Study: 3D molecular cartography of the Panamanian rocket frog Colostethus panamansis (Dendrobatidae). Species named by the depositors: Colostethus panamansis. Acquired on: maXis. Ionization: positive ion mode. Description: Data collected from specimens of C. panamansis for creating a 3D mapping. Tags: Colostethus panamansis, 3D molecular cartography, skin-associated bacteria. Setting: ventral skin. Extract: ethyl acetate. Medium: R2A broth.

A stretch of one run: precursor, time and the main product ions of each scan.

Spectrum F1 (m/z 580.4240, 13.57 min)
580.417 : 1000
380.236 : 138
525.385 : 104
299.194 : 52
311.254 : 46
370.083 : 46
125.091 : 45
523.247 : 44
209.112 : 44
407.145 : 44
97.101 : 42
265.134 : 42
444.198 : 41
374.317 : 38

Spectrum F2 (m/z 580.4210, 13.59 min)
580.417 : 1000
380.239 : 164
525.386 : 153
282.276 : 137
299.189 : 137
311.253 : 130
296.259 : 107
535.234 : 80
181.124 : 79
502.380 : 79
381.247 : 77
535.278 : 75
95.082 : 73
115.074 : 70

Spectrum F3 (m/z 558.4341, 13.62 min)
299.193 : 1000
209.182 : 302
340.248 : 277
341.250 : 201
525.399 : 188
358.253 : 187
322.236 : 154
132.069 : 129
226.211 : 121
167.104 : 103
97.030 : 102
347.151 : 98
229.218 : 97
271.165 : 97

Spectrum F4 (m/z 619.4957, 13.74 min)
540.006 : 1000
619.504 : 867
477.991 : 405
558.021 : 385
266.169 : 286
331.954 : 254
393.965 : 223
617.485 : 156
376.328 : 151
415.975 : 150
616.581 : 150
455.997 : 145
391.969 : 119
354.943 : 114

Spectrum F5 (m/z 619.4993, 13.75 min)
540.005 : 1000
477.984 : 338
413.974 : 250
455.979 : 249
266.179 : 219
541.014 : 217
376.319 : 211
558.024 : 192
559.525 : 184
393.971 : 125
333.956 : 123
399.122 : 112
539.954 : 111
351.957 : 108

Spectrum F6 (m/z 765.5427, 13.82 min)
765.546 : 1000
197.078 : 116
102.129 : 76
301.140 : 63
145.085 : 60
404.354 : 58
697.236 : 57
277.129 : 57
120.092 : 53
590.182 : 53
618.490 : 52
177.161 : 51
455.676 : 50
197.052 : 50

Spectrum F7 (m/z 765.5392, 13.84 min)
765.545 : 1000
123.120 : 54
111.077 : 50
258.151 : 48
747.529 : 47
115.076 : 42
101.072 : 40
403.290 : 39
626.410 : 39
324.171 : 39
181.076 : 37
377.258 : 36
449.982 : 34
327.131 : 34

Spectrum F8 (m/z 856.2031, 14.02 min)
856.211 : 1000
357.067 : 363
355.070 : 228
358.065 : 222
356.071 : 173
361.036 : 154
300.062 : 143
371.104 : 141
343.017 : 131
302.058 : 104
359.066 : 103
359.032 : 98
429.081 : 88
432.089 : 83

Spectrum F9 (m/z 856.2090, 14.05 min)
856.205 : 1000
357.063 : 248
355.066 : 213
167.056 : 171
285.012 : 155
300.059 : 146
356.070 : 142
432.084 : 140
301.063 : 135
360.033 : 122
226.948 : 91
373.101 : 90
359.054 : 86
431.095 : 85

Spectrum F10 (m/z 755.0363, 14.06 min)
175.132 : 1000
117.095 : 940
186.125 : 786
233.173 : 635
132.985 : 549
268.967 : 537
217.098 : 532
222.958 : 459
223.085 : 446
115.075 : 442
751.265 : 438
200.945 : 421
387.005 : 412
249.106 : 408

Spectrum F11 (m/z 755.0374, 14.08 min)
175.131 : 1000
216.924 : 520
752.026 : 478
389.238 : 465
186.123 : 404
117.088 : 329
291.214 : 314
298.014 : 307
371.006 : 267
485.199 : 260
453.223 : 257
241.119 : 250
131.008 : 248
311.142 : 245

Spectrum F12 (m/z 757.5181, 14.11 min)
757.526 : 1000
226.948 : 196
420.881 : 146
572.126 : 100
216.929 : 94
117.092 : 84
728.999 : 77
360.113 : 72
175.128 : 70
692.927 : 70
360.039 : 68
444.321 : 66
217.005 : 62
292.957 : 62

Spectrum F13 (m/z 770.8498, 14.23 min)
226.951 : 1000
362.926 : 265
430.911 : 196
158.964 : 142
294.938 : 84
227.954 : 29
566.890 : 19
498.895 : 18
431.920 : 17
363.929 : 15
768.554 : 15
634.872 : 14
767.549 : 11

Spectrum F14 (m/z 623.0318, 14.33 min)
540.002 : 1000
623.028 : 966
477.990 : 339
558.017 : 286
393.969 : 208
413.974 : 203
455.991 : 144
331.953 : 116
541.015 : 111
475.994 : 91
351.962 : 89
415.972 : 84
353.959 : 59
478.979 : 59

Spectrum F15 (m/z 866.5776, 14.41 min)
563.505 : 1000
564.505 : 428
188.091 : 215
95.085 : 171
126.096 : 94
236.146 : 93
782.500 : 86
451.297 : 82
426.972 : 81
334.036 : 80
383.102 : 79
269.112 : 78
565.525 : 78
692.908 : 77

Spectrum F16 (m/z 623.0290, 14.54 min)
623.032 : 1000
540.006 : 981
477.990 : 422
558.016 : 381
393.969 : 242
475.993 : 231
455.989 : 180
415.972 : 143
331.953 : 134
413.975 : 128
351.957 : 97
541.006 : 92
289.944 : 64
457.982 : 60

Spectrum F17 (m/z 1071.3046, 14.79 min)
243.027 : 1000
405.083 : 640
567.128 : 151
406.083 : 99
98.986 : 96
407.090 : 82
387.066 : 81
183.000 : 79
225.022 : 77
778.075 : 72
622.031 : 67
244.029 : 66
885.088 : 65
623.019 : 64

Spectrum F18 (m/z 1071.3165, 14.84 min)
243.025 : 1000
405.079 : 495
225.011 : 138
567.136 : 119
729.177 : 92
224.875 : 85
588.700 : 81
559.412 : 81
339.203 : 80
868.445 : 80
462.194 : 77
290.083 : 73
816.144 : 72
145.044 : 71

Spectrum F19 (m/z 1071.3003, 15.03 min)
243.026 : 1000
405.081 : 705
244.027 : 200
567.127 : 175
406.080 : 121
225.017 : 85
729.194 : 85
568.139 : 75
423.079 : 61
747.200 : 58
127.039 : 53
611.972 : 52
423.119 : 47
652.177 : 43

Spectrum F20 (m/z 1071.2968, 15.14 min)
243.027 : 1000
405.077 : 415
244.033 : 109
567.127 : 98
406.082 : 66
145.051 : 57
622.030 : 55
127.036 : 43
225.022 : 36
285.033 : 35
568.142 : 32
204.084 : 27
731.188 : 25
227.149 : 21

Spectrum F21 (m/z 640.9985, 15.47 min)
602.025 : 1000
280.001 : 391
98.023 : 380
393.188 : 377
203.064 : 370
183.152 : 360
518.305 : 360
455.679 : 357
451.428 : 347
597.356 : 340
415.122 : 333
391.869 : 330
564.187 : 330
457.541 : 323

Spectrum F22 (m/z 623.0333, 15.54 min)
623.031 : 1000
540.004 : 802
477.989 : 349
558.016 : 271
475.992 : 205
393.972 : 183
455.988 : 149
413.976 : 133
331.951 : 128
415.971 : 114
351.959 : 99
541.006 : 94
457.981 : 53
289.942 : 52

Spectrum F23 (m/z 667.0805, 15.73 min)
622.030 : 1000
623.039 : 126
199.057 : 106
541.009 : 97
444.924 : 88
306.052 : 82
540.009 : 81
515.273 : 70
469.445 : 70
163.089 : 69
169.094 : 66
184.103 : 65
315.101 : 62
185.098 : 61

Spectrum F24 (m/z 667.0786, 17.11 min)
622.026 : 1000
623.043 : 197
152.056 : 177
318.049 : 79
486.905 : 73
624.039 : 71
395.976 : 61
458.063 : 60
153.043 : 57
512.508 : 56
350.975 : 55
548.753 : 54
393.970 : 54
394.833 : 54

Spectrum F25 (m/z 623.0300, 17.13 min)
623.032 : 1000
540.007 : 856
477.991 : 352
558.016 : 292
393.970 : 211
475.992 : 208
455.986 : 197
413.978 : 140
541.009 : 127
415.973 : 110
331.953 : 108
351.959 : 87
289.941 : 58
457.984 : 58

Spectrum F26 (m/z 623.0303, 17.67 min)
623.031 : 1000
540.006 : 879
477.989 : 343
558.017 : 286
393.971 : 200
475.994 : 195
455.988 : 160
415.972 : 123
413.977 : 119
541.009 : 118
331.953 : 104
351.960 : 80
289.943 : 70
457.983 : 59

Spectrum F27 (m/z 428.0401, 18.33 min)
136.061 : 1000
152.054 : 233
112.051 : 209
137.058 : 189
148.060 : 126
330.064 : 111
369.160 : 99
304.104 : 97
233.089 : 93
387.150 : 93
341.160 : 89
366.102 : 86
213.090 : 85
232.086 : 84

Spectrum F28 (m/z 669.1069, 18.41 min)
622.033 : 1000
152.056 : 472
623.029 : 216
558.015 : 138
334.100 : 112
399.149 : 107
624.027 : 96
160.096 : 91
614.714 : 87
201.121 : 84
309.031 : 84
621.460 : 83
129.106 : 81
275.096 : 81

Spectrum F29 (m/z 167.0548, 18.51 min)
151.024 : 1000
167.055 : 673
149.053 : 383
120.082 : 345
133.013 : 341
139.122 : 319
134.012 : 242
150.048 : 198
121.026 : 194
140.126 : 181
122.072 : 159

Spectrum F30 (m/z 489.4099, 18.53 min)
444.350 : 1000
445.354 : 324
489.410 : 302
446.345 : 196
101.078 : 83
426.338 : 72
261.131 : 61
190.096 : 59
348.083 : 59
249.035 : 58
326.086 : 58
294.957 : 57
371.034 : 56
202.144 : 55

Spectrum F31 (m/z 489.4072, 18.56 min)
444.350 : 1000
489.409 : 357
445.357 : 255
446.353 : 191
142.942 : 136
220.098 : 96
136.076 : 81
325.247 : 79
123.074 : 78
230.158 : 76
336.186 : 75
351.100 : 74
245.077 : 73
234.106 : 72

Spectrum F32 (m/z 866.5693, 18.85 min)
563.503 : 1000
564.504 : 465
565.516 : 135
782.540 : 97
423.178 : 74
220.042 : 67
286.059 : 67
401.023 : 63
135.110 : 61
597.047 : 60
820.722 : 58
629.330 : 56
224.176 : 55
114.942 : 54

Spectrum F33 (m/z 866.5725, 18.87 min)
563.503 : 1000
564.501 : 479
866.583 : 105
565.504 : 91
559.979 : 75
493.236 : 72
830.613 : 71
291.212 : 70
152.073 : 67
208.053 : 67
301.083 : 64
220.031 : 62
314.078 : 62
388.192 : 61

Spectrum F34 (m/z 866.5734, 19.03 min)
563.504 : 1000
564.511 : 611
565.501 : 155
188.092 : 143
268.053 : 98
567.492 : 94
566.506 : 72
782.526 : 63
206.107 : 55
127.152 : 55
536.301 : 50
454.183 : 49
750.268 : 46
97.105 : 45

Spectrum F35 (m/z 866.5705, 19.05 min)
563.504 : 1000
564.508 : 356
565.508 : 151
220.035 : 73
782.557 : 51
422.086 : 44
188.096 : 38
163.150 : 37
173.101 : 36
433.160 : 35
751.280 : 34
471.234 : 34
251.241 : 33
95.046 : 32

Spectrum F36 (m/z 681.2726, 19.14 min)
681.274 : 1000
591.273 : 216
592.270 : 62
125.054 : 51
635.262 : 42
589.295 : 42
343.168 : 37
367.140 : 37
143.069 : 37
309.167 : 37
241.160 : 34
589.257 : 34
545.276 : 34
564.548 : 34

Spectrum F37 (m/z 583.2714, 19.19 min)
583.272 : 1000
558.015 : 107
251.057 : 47
515.265 : 47
97.063 : 46
163.105 : 46
281.110 : 46
439.203 : 43
359.009 : 43
329.939 : 42
338.142 : 42
483.254 : 41
398.263 : 39
97.081 : 39

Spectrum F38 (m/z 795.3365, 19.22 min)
795.341 : 1000
705.349 : 124
793.514 : 80
136.038 : 62
164.916 : 61
239.109 : 53
429.130 : 53
288.155 : 51
410.321 : 50
706.367 : 48
476.213 : 48
526.297 : 48
734.578 : 47
278.991 : 46

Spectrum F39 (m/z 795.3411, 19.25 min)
795.338 : 1000
705.344 : 167
235.142 : 138
223.065 : 111
659.357 : 105
194.122 : 101
149.133 : 97
153.018 : 95
406.117 : 91
477.240 : 89
210.189 : 85
397.101 : 82
283.025 : 81
467.218 : 81

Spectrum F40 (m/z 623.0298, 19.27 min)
623.036 : 1000
540.010 : 834
477.992 : 361
558.023 : 333
393.970 : 216
475.994 : 193
455.987 : 169
415.973 : 156
413.983 : 121
541.012 : 101
331.955 : 101
351.964 : 78
457.990 : 63
289.941 : 55

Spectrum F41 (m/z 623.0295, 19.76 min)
623.032 : 1000
540.004 : 888
477.989 : 335
558.015 : 295
475.990 : 190
393.970 : 172
455.988 : 167
413.980 : 157
415.972 : 136
331.954 : 116
541.006 : 108
351.958 : 84
283.265 : 67
289.946 : 66

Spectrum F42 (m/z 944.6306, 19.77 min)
944.638 : 1000
645.347 : 102
300.258 : 76
299.258 : 68
646.348 : 64
580.554 : 60
301.265 : 52
355.311 : 48
581.528 : 40
356.327 : 38
145.049 : 36
701.430 : 36
357.335 : 29
579.547 : 25

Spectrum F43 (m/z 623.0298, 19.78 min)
623.032 : 1000
540.005 : 722
477.990 : 282
558.018 : 270
393.970 : 257
475.994 : 223
455.988 : 170
331.953 : 151
413.976 : 128
415.972 : 122
541.009 : 65
457.987 : 59
125.991 : 57
333.949 : 55

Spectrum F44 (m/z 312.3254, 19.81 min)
312.326 : 1000
102.092 : 62
158.155 : 55
267.141 : 45
268.151 : 34
238.104 : 33
168.056 : 32
175.114 : 29
207.093 : 26
266.139 : 26
310.233 : 25
225.044 : 25
191.177 : 24
213.108 : 24

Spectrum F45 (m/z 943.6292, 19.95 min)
943.628 : 1000
355.324 : 140
356.322 : 133
299.261 : 96
300.260 : 77
645.341 : 68
579.536 : 50
580.550 : 47
357.330 : 43
581.539 : 37
701.409 : 29
646.365 : 24
646.336 : 22
243.228 : 19

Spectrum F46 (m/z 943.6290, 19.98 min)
943.637 : 1000
299.258 : 165
355.321 : 113
580.541 : 78
300.259 : 75
645.344 : 74
581.549 : 39
356.310 : 32
357.322 : 29
313.124 : 21
461.336 : 20
406.145 : 18
701.392 : 17
579.542 : 17

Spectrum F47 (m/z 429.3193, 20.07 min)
429.319 : 1000
427.304 : 157
158.962 : 53
155.074 : 40
191.178 : 40
162.990 : 37
229.130 : 36
387.213 : 35
231.030 : 33
291.068 : 32
265.146 : 32
281.156 : 31
230.042 : 31
181.092 : 31

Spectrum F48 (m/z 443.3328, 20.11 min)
443.335 : 1000
131.007 : 126
399.234 : 77
120.989 : 47
226.988 : 46
164.993 : 44
363.301 : 42
441.320 : 42
236.966 : 41
390.332 : 40
173.036 : 38
203.109 : 38
152.007 : 38
335.179 : 36

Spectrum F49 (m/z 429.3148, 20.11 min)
429.314 : 1000
427.296 : 501
158.965 : 241
226.956 : 139
373.234 : 92
244.086 : 69
173.096 : 68
175.040 : 67
208.895 : 67
382.242 : 67
387.197 : 66
257.179 : 64
191.070 : 62
373.690 : 62

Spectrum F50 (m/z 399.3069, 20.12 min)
399.307 : 1000
336.228 : 102
291.165 : 80
137.064 : 74
364.086 : 61
150.091 : 56
209.115 : 54
233.145 : 48
351.248 : 48
234.090 : 46
337.217 : 46
243.119 : 45
193.078 : 45
271.198 : 44

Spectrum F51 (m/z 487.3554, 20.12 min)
487.363 : 1000
158.964 : 131
226.947 : 96
485.340 : 91
216.920 : 81
175.031 : 74
226.990 : 69
341.146 : 65
301.177 : 61
167.031 : 58
383.197 : 56
444.356 : 55
262.947 : 53
291.119 : 53

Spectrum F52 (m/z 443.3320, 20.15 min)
443.338 : 1000
312.180 : 121
251.033 : 97
399.235 : 91
441.313 : 73
163.080 : 65
382.232 : 60
231.093 : 58
271.205 : 56
172.042 : 54
236.129 : 52
184.892 : 47
397.261 : 44
173.021 : 44

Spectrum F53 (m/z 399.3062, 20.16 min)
399.308 : 1000
336.230 : 88
397.323 : 64
397.277 : 61
174.035 : 59
262.948 : 54
369.254 : 53
226.997 : 50
135.001 : 48
194.129 : 48
163.033 : 47
207.000 : 45
301.180 : 44
150.870 : 43

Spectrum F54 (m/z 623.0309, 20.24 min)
623.032 : 1000
226.952 : 768
540.011 : 749
216.924 : 666
477.990 : 381
158.962 : 305
475.990 : 292
455.986 : 238
558.018 : 226
331.952 : 188
393.965 : 167
413.979 : 123
457.976 : 104
272.944 : 103

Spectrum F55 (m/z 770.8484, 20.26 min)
226.952 : 1000
362.926 : 250
158.963 : 153
430.914 : 140
294.938 : 72
363.930 : 41
227.955 : 40
566.894 : 32
498.906 : 26
146.999 : 21
300.977 : 20
388.940 : 17
376.312 : 15
431.904 : 15

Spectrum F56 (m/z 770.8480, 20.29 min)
226.952 : 1000
362.925 : 199
430.915 : 145
158.963 : 130
294.938 : 60
431.921 : 34
498.898 : 27
227.957 : 20
228.957 : 18
200.951 : 14
352.900 : 13
354.894 : 13
375.025 : 12
387.012 : 12

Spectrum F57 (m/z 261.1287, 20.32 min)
261.130 : 1000
138.100 : 108
179.127 : 105
143.077 : 87
174.074 : 77
145.104 : 76
229.099 : 74
227.044 : 64
182.122 : 55
247.124 : 51

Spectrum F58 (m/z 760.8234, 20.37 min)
226.952 : 1000
216.923 : 400
352.896 : 310
420.889 : 218
362.931 : 182
354.894 : 177
158.962 : 158
218.924 : 115
200.953 : 71
430.917 : 68
422.901 : 64
294.948 : 50
146.999 : 43
101.069 : 41

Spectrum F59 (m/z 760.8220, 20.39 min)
226.950 : 1000
216.920 : 509
352.898 : 280
420.886 : 242
218.915 : 201
158.962 : 195
354.895 : 189
362.917 : 186
430.906 : 156
422.890 : 112
336.924 : 82
294.935 : 75
488.881 : 63
282.981 : 63

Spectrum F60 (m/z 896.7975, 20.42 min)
226.952 : 1000
216.924 : 519
362.925 : 320
420.886 : 297
556.860 : 277
591.523 : 233
158.968 : 226
352.900 : 217
430.912 : 187
242.926 : 176
218.919 : 165
377.244 : 145
761.507 : 123
227.955 : 106
